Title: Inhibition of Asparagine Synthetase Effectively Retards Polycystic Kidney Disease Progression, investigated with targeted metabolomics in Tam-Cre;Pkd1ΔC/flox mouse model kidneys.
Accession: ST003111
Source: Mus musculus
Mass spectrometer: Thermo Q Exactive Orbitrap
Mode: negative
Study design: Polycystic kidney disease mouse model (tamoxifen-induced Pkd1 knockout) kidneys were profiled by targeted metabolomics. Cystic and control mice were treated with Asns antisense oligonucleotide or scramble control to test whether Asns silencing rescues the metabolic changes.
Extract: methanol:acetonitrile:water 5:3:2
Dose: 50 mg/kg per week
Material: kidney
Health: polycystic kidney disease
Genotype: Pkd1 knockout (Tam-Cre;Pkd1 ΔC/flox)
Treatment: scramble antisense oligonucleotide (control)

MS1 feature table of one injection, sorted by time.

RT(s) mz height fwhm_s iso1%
143 327.254 1.2e5 2 -
143 215.056 9.5e4 12 -
143 114.020 9.2e4 2 -
143 287.114 8.6e4 8 -
143 627.575 6.8e4 3 -
143 552.273 1.4e5 2 -
143 511.369 8.4e4 2 -
144 862.608 2.8e5 2 44
144 611.384 2.7e5 18 -
144 342.173 2.2e5 8 -
144 847.549 1.9e5 5 -
144 295.228 1.7e5 5 -
144 136.863 1.6e5 1 -
144 311.259 1.6e5 2 -
144 561.438 1.4e5 5 39
144 934.538 9.2e4 4 -
144 412.172 8.9e4 5 -
144 201.113 7.5e4 2 -
144 419.320 7.5e4 5 -
144 543.318 6.6e4 3 -
144 379.244 6.5e4 6 -
144 297.280 3.3e5 3 -
144 525.201 3.3e5 19 -
144 888.624 2.6e5 2 43
144 444.245 1.6e5 15 -
144 597.368 1.6e5 25 -
144 474.388 1.6e5 6 -
144 100.926 8.9e4 8 -
144 375.278 1.6e5 6 -
144 82.954 1.4e5 6 -
144 898.490 1.4e5 12 -
144 157.087 1.3e5 3 -
144 203.056 8.6e4 8 -
144 132.923 7.9e4 5 -
144 100.934 3.6e5 8 -
144 112.988 1.8e5 2 -
145 201.957 2.7e5 2 -
145 136.863 1.3e5 1 -
145 563.249 1.0e5 9 -
145 172.991 1.0e5 6 -
